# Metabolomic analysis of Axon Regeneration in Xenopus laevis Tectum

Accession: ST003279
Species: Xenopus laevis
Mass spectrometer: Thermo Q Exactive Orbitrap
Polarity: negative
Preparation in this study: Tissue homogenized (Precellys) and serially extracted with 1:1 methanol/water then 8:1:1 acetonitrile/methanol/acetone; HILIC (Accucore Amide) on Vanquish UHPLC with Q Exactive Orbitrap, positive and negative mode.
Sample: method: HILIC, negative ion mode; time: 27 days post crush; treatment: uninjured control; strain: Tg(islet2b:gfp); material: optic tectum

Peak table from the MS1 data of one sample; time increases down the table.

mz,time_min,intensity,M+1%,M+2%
156.0559,4.79,3.7e4,-,-
184.0742,4.79,3.7e4,-,-
215.8683,4.79,3.6e4,-,-
232.1092,4.79,3.6e4,-,-
467.7161,4.79,3.5e4,-,-
204.9437,4.79,3.5e4,-,-
409.6565,4.79,3.4e4,-,-
445.6761,4.79,3.3e4,-,-
260.1408,4.79,3.2e4,-,-
258.8191,4.79,3.1e4,-,-
297.8695,4.79,3.0e4,-,-
256.8223,4.79,2.9e4,-,-
417.6448,4.79,2.9e4,-,-
165.0005,4.79,2.8e4,-,-
128.9586,4.79,2.8e4,-,-
199.7983,4.79,2.7e4,-,-
211.8306,4.79,2.7e4,-,-
503.7177,4.79,2.6e4,-,-
217.8654,4.79,2.6e4,-,-
157.8623,4.79,2.5e4,-,-
171.8704,4.79,2.5e4,-,-
253.8270,4.79,2.5e4,-,-
228.9941,4.79,2.4e4,-,-
128.8771,4.79,2.4e4,-,-
307.9612,4.79,2.4e4,-,-
246.1250,4.79,2.3e4,-,-
305.9636,4.79,2.2e4,-,-
174.8643,4.79,2.2e4,-,-
465.7191,4.79,2.2e4,-,-
265.8513,4.79,2.1e4,-,-
418.6059,4.79,2.0e4,-,-
181.8367,4.79,2.0e4,-,-
125.8720,4.79,2.0e4,-,-
181.8384,4.79,1.9e4,-,-
416.6089,4.79,1.8e4,-,-
105.9593,4.79,1.8e4,-,-
206.8400,4.79,1.7e4,-,-
420.6030,4.79,1.7e4,-,-
261.8126,4.79,1.6e4,-,-
178.9037,4.79,1.6e4,-,-
110.9990,4.79,1.6e4,-,-
299.8664,4.79,1.6e4,-,-
168.8748,4.79,1.6e4,-,-
267.8482,4.79,1.6e4,-,-
238.8583,4.79,1.6e4,-,-
182.9881,4.79,1.5e4,-,-
157.8703,4.79,1.5e4,-,-
452.6800,4.79,1.5e4,-,-
87.7240,4.79,1.5e4,-,-
188.9327,4.79,1.4e4,-,-
454.6773,4.79,1.4e4,-,-
114.0163,4.79,1.4e4,-,-
219.0904,4.79,1.4e4,-,-
248.9607,4.79,1.4e4,-,-
181.8993,4.79,1.4e4,-,-
135.0749,4.79,1.4e4,-,-
314.1128,4.79,1.3e4,-,-
473.7072,4.79,1.3e4,-,-
127.8691,4.79,1.3e4,-,-
159.8593,4.79,1.3e4,-,-
191.8547,4.79,1.3e4,-,-
194.9149,4.79,1.3e4,-,-
165.8433,4.79,1.3e4,-,-
220.8141,4.79,1.2e4,-,-
218.8170,4.79,1.2e4,-,-
153.9914,4.79,1.2e4,-,-
231.9317,4.79,1.2e4,-,-
227.7934,4.79,1.2e4,-,-
145.9409,4.79,1.2e4,-,-
164.9267,4.79,1.1e4,-,-
309.9586,4.79,1.1e4,-,-
239.7605,4.79,1.1e4,-,-
159.8687,4.79,1.1e4,-,-
251.1151,4.79,1.1e4,-,-
164.0041,4.79,1.1e4,-,-
199.7752,4.79,1.0e4,-,-
122.8931,4.79,1.0e4,-,-
240.8553,4.79,1.0e4,-,-
173.8674,4.79,1.0e4,-,-
159.8780,4.79,9.5e3,-,-
118.0036,4.79,9.4e3,-,-
131.0352,4.79,9.3e3,-,-
194.9238,4.79,9.1e3,-,-
203.9468,4.79,8.7e3,-,-
141.8672,4.79,8.5e3,-,-
185.8651,4.79,8.4e3,-,-
300.0316,4.79,7.9e3,-,-
104.9527,4.79,7.6e3,-,-
243.7553,4.79,7.4e3,-,-
87.7232,4.79,7.0e3,-,-
245.9476,4.79,7.0e3,-,-
301.8634,4.79,6.9e3,-,-
505.7154,4.79,6.2e3,-,-
84.0079,4.79,6.1e3,-,-
144.9766,4.79,6.0e3,-,-
121.0285,4.79,5.8e3,-,-
247.8903,4.79,5.7e3,-,-
196.9120,4.79,5.5e3,-,-
138.0188,4.79,5.1e3,-,-
339.2000,4.79,4.8e3,-,-
316.8015,4.79,4.3e3,-,-
235.9261,4.81,5.8e4,-,-
178.9767,4.81,5.3e4,-,-
68.9945,4.81,4.7e4,-,-
249.9419,4.81,3.3e4,-,-
157.8716,4.81,1.8e4,-,-
225.8972,4.81,1.6e4,-,-
142.8958,4.81,1.4e4,-,-
177.8649,4.81,1.3e4,-,-
273.8277,4.81,8.5e3,-,-
321.1032,4.81,7.8e3,-,-
213.8026,4.81,7.6e3,-,-
249.0995,4.81,6.5e3,-,-
789.5174,4.81,6.4e3,-,-
368.0843,4.81,6.4e3,-,-
182.8995,4.81,6.3e3,-,-
191.9285,4.81,6.3e3,-,-
288.0883,4.81,6.2e3,-,-
263.9577,4.81,5.8e3,-,-
98.9057,4.81,5.7e3,-,-
144.8940,4.81,5.1e3,-,-
174.9555,4.84,2.2e4,-,-
447.6729,4.84,8.4e3,-,-
208.0589,4.84,7.8e3,-,-
87.7262,4.84,7.7e3,-,-
160.8469,4.84,6.8e3,-,-
440.6853,4.84,5.0e3,-,-
248.9733,4.84,4.7e3,-,-
263.1152,4.84,4.7e3,-,-
143.8642,4.84,4.2e3,-,-
197.7572,4.84,4.1e3,-,-
329.1529,4.84,3.6e3,-,-
223.8493,4.86,6.2e4,-,-
102.9557,4.86,3.1e4,-,-
92.9269,4.86,2.7e4,-,-
94.9239,4.86,2.1e4,-,-
195.8184,4.86,1.2e4,-,-
197.8825,4.86,6.7e3,-,-
195.7948,4.86,6.6e3,-,-
162.8596,4.86,3.8e3,-,-
178.9767,4.90,4.1e4,-,-
148.9516,4.90,1.0e4,-,-
167.8357,4.90,7.7e3,-,-
285.9089,4.93,6.0e3,-,-
275.8799,4.93,4.4e3,-,-
200.1190,4.95,5.1e4,-,-
195.8060,4.95,4.1e4,-,-
181.9010,4.95,7.6e3,-,-
454.6770,4.95,7.3e3,-,-
261.8130,4.95,7.1e3,-,-
128.9586,5.00,2.9e4,-,-
211.8305,5.00,2.2e4,-,-
217.8597,5.00,1.8e4,-,-
208.8369,5.00,1.5e4,-,-
471.7100,5.00,1.5e4,-,-
96.9589,5.00,9.4e3,-,-
208.0586,5.00,6.6e3,-,-
75.0075,5.00,5.0e3,-,-
172.8703,5.00,4.3e3,-,-
218.8005,5.00,4.2e3,-,-
138.8592,5.02,5.3e4,-,-
197.8119,5.02,3.9e4,-,-
137.0082,5.02,1.3e4,-,-
169.8329,5.02,4.8e3,-,-
87.7309,5.02,3.8e3,-,-
172.0913,5.04,2.5e4,-,-
105.9593,5.04,7.7e3,-,-
135.0749,5.04,6.0e3,-,-
201.8064,5.04,5.8e3,-,-
422.6001,5.04,5.1e3,-,-
87.7289,5.04,4.9e3,-,-
210.9313,5.07,3.6e3,-,-
223.8493,5.09,7.7e4,-,-
197.8123,5.09,7.4e4,-,-
186.1031,5.09,6.8e4,-,-
102.9557,5.09,5.3e4,-,-
159.8444,5.09,5.2e4,12,-
179.8413,5.09,4.7e4,-,-
92.9268,5.09,4.6e4,-,-
203.8440,5.09,4.4e4,-,-
182.8961,5.09,3.4e4,-,-
163.8462,5.09,3.2e4,-,-
199.8097,5.09,3.0e4,-,-
94.9239,5.09,2.9e4,-,-
469.7130,5.09,2.5e4,-,-
162.8346,5.09,2.5e4,-,-
128.8771,5.09,2.3e4,-,-
467.7160,5.09,2.1e4,-,-
197.8138,5.09,2.1e4,-,-
211.8305,5.09,2.0e4,-,-
157.8623,5.09,2.0e4,-,-
148.0065,5.09,2.0e4,-,-
174.8643,5.09,1.9e4,-,-
217.8598,5.09,1.7e4,-,-
418.6058,5.09,1.7e4,-,-
209.0614,5.09,1.6e4,-,-
206.8398,5.09,1.5e4,-,-
416.6090,5.09,1.5e4,-,-
248.8871,5.09,1.5e4,-,-
197.8153,5.09,1.4e4,-,-
181.8383,5.09,1.3e4,-,-
186.8830,5.09,1.3e4,-,-
165.0004,5.09,1.2e4,-,-
152.8829,5.09,1.1e4,-,-
225.8463,5.09,1.1e4,-,-
258.9161,5.09,1.1e4,-,-
208.9343,5.09,1.1e4,-,-
197.8361,5.09,1.1e4,-,-
181.8993,5.09,9.7e3,-,-
208.0695,5.09,7.5e3,-,-
384.1609,5.09,7.2e3,-,-
119.9459,5.09,7.2e3,-,-
150.8859,5.09,7.1e3,-,-
130.0500,5.09,7.1e3,-,-
94.9893,5.09,6.8e3,-,-
87.7235,5.09,6.8e3,-,-
122.8931,5.09,6.5e3,-,-
121.0033,5.09,6.0e3,-,-
456.6741,5.09,5.4e3,-,-
789.4943,5.09,5.1e3,-,-
237.8614,5.09,3.7e3,-,-
214.1347,5.11,6.4e4,-,-
200.1189,5.11,4.8e4,-,-
236.0960,5.11,4.2e4,-,-
155.8733,5.11,3.7e4,-,-
173.0844,5.11,3.2e4,-,-
199.8000,5.11,3.1e4,-,-
135.9700,5.11,1.7e4,-,-
238.0930,5.11,1.3e4,-,-
91.8757,5.11,5.2e3,-,-
247.8905,5.11,4.8e3,-,-
242.9435,5.11,4.5e3,-,-
382.1579,5.11,4.3e3,-,-
172.9407,5.11,4.1e3,-,-
144.8936,5.11,4.0e3,-,-
125.8831,5.11,3.9e3,-,-
224.8033,5.12,5.5e3,-,-
179.8619,5.12,5.3e3,-,-
131.0353,5.12,3.5e3,-,-
197.8027,5.14,6.5e4,-,-
138.8592,5.14,6.0e4,-,-
187.8605,5.14,5.7e4,-,-
125.8992,5.14,5.4e4,-,-
259.8166,5.14,4.8e4,-,-
177.8442,5.14,4.3e4,-,-
180.9725,5.14,3.7e4,-,-
137.0082,5.14,2.4e4,-,-
248.9606,5.14,2.0e4,-,-
265.8512,5.14,1.8e4,-,-
434.5797,5.14,1.8e4,-,-
432.5826,5.14,1.8e4,-,-
125.8719,5.14,1.3e4,-,-
156.0559,5.14,1.3e4,-,-
196.9465,5.14,1.1e4,-,-
297.8694,5.14,1.1e4,-,-
267.8483,5.14,1.1e4,-,-
208.8397,5.14,9.2e3,-,-
430.5856,5.14,8.9e3,-,-
299.8664,5.14,8.4e3,-,-
258.8192,5.14,7.8e3,-,-
162.8445,5.14,7.7e3,-,-
789.5095,5.14,7.3e3,-,-
309.9586,5.14,6.7e3,-,-
210.8342,5.14,6.5e3,-,-
241.7579,5.14,6.1e3,-,-
264.9347,5.14,5.9e3,-,-
87.7260,5.14,5.8e3,-,-
219.8451,5.14,5.5e3,-,-
87.7271,5.14,5.4e3,-,-
87.7232,5.14,5.0e3,-,-
195.7378,5.14,4.9e3,-,-
287.0783,5.14,4.9e3,-,-
183.8477,5.14,4.4e3,-,-
250.8842,5.14,4.3e3,-,-
162.8166,5.14,3.6e3,-,-
186.1032,5.16,7.6e4,-,-
118.9297,5.16,6.5e4,-,-
125.8981,5.16,4.5e4,-,-
108.9008,5.16,4.0e4,-,-
383.1576,5.16,3.9e4,-,-
110.8979,5.16,3.8e4,-,-
120.9268,5.16,2.5e4,-,-
174.0941,5.16,2.2e4,-,-
184.8859,5.16,1.4e4,-,-
157.8718,5.16,1.3e4,-,-
316.9481,5.16,1.3e4,-,-
256.8220,5.16,1.0e4,-,-
391.1893,5.16,9.4e3,-,-
130.9567,5.16,9.1e3,-,-
395.1759,5.16,6.2e3,-,-
425.2044,5.16,4.8e3,-,-
182.8994,5.16,4.1e3,-,-
130.8741,5.16,3.5e3,-,-
148.9517,5.18,3.4e3,-,-
118.9297,5.28,7.2e4,-,-
92.0058,5.28,4.5e4,-,-
108.9009,5.28,2.9e4,-,-
105.0182,5.28,2.7e4,-,-
120.9268,5.28,2.4e4,-,-
110.8979,5.28,2.1e4,-,-
212.9206,5.28,1.8e4,-,-
93.0067,5.28,1.6e4,-,-
202.8918,5.28,1.4e4,-,-
196.9466,5.28,1.3e4,-,-
92.9268,5.28,1.1e4,-,-
173.0844,5.28,9.6e3,-,-
94.9239,5.28,7.9e3,-,-
192.8628,5.28,7.2e3,-,-
81.9770,5.28,4.7e3,-,-
280.9087,5.28,4.3e3,-,-
296.8827,5.28,3.8e3,-,-
286.8539,5.30,4.8e3,-,-
120.9278,5.30,4.3e3,-,-
177.8649,5.31,3.8e3,-,-
82.9529,5.33,2.7e4,-,-
155.8733,5.35,3.8e4,-,-
138.8592,5.35,2.4e4,-,-
186.1031,5.35,1.8e4,-,-
157.8716,5.35,1.4e4,-,-
244.0958,5.35,7.1e3,-,-
182.0220,5.35,6.8e3,-,-
184.8860,5.35,6.8e3,-,-
272.0093,5.35,6.7e3,-,-
293.0494,5.37,3.7e3,-,-
80.9732,5.40,4.4e3,-,-
92.9268,5.44,6.6e3,-,-
189.9310,5.44,4.8e3,-,-
170.8704,5.45,3.7e4,-,-
82.9529,5.45,2.7e4,-,-
105.0182,5.45,1.4e4,-,-
197.8075,5.45,4.4e3,-,-
190.9280,5.49,3.4e4,-,-
138.8592,5.49,1.2e4,-,-
248.9606,5.49,1.1e4,-,-
146.9377,5.49,5.9e3,-,-
217.0296,5.51,5.5e3,-,-
215.0325,5.52,1.6e4,-,-
225.0614,5.52,5.9e3,-,-
128.9586,5.54,6.2e4,-,-
102.9557,5.54,2.1e4,-,-
221.0527,5.54,1.0e4,-,-
231.0816,5.54,4.4e3,-,-
102.9556,5.61,1.1e4,-,-
132.8668,5.61,1.0e4,-,-
105.0181,5.61,4.9e3,-,-
82.9706,5.63,1.4e4,-,-
180.9724,5.65,4.5e4,-,-
80.9736,5.65,4.0e4,-,-
128.9585,5.65,3.0e4,-,-
248.9605,5.65,2.2e4,-,-
162.8383,5.65,1.5e4,-,-
160.8412,5.65,1.4e4,-,-
196.9465,5.65,1.3e4,-,-
170.9435,5.65,1.1e4,-,-
104.9527,5.65,1.0e4,-,-
264.9347,5.65,9.7e3,-,-
215.0325,5.65,8.3e3,-,-
190.9279,5.65,7.5e3,-,-
254.9057,5.65,7.4e3,-,-
170.8701,5.65,5.5e3,-,-
332.9222,5.65,5.0e3,-,-
164.8354,5.65,4.8e3,-,-
231.0816,5.65,4.5e3,-,-
186.9176,5.65,4.2e3,-,-
94.9238,5.65,3.7e3,-,-
172.9406,5.65,3.6e3,-,-
322.8933,5.65,3.5e3,-,-
180.9724,5.72,4.3e4,-,-
306.9195,5.72,4.3e3,-,-
248.9606,5.79,2.1e4,-,-
128.9586,5.79,1.9e4,-,-
160.8412,5.79,9.9e3,-,-
170.9435,5.79,9.3e3,-,-
162.8383,5.79,9.0e3,-,-
238.9316,5.79,8.8e3,-,-
316.9481,5.79,8.1e3,-,-
190.9279,5.79,5.9e3,-,-
332.9223,5.79,5.2e3,-,-
127.0002,5.79,4.9e3,-,-
132.8668,5.79,3.8e3,-,-
384.9358,5.79,3.6e3,-,-
180.9724,5.86,3.2e4,-,-
102.9557,5.86,7.3e3,-,-
190.9278,5.98,5.7e3,-,-
186.9175,5.98,3.9e3,-,-
128.9585,6.00,3.3e4,-,-
196.9465,6.00,1.5e4,-,-
170.9435,6.00,1.3e4,-,-
264.9347,6.00,9.9e3,-,-
105.0181,6.00,9.1e3,-,-
104.9527,6.00,6.3e3,-,-
254.9058,6.00,5.8e3,-,-
332.9222,6.00,5.7e3,-,-
118.9297,6.00,5.4e3,-,-
174.9554,6.00,3.5e3,-,-
322.8933,6.00,3.4e3,-,-
80.9736,6.05,4.0e4,-,-
172.0873,6.05,2.7e4,-,-
105.0181,6.05,1.4e4,-,-
82.9707,6.05,1.3e4,-,-
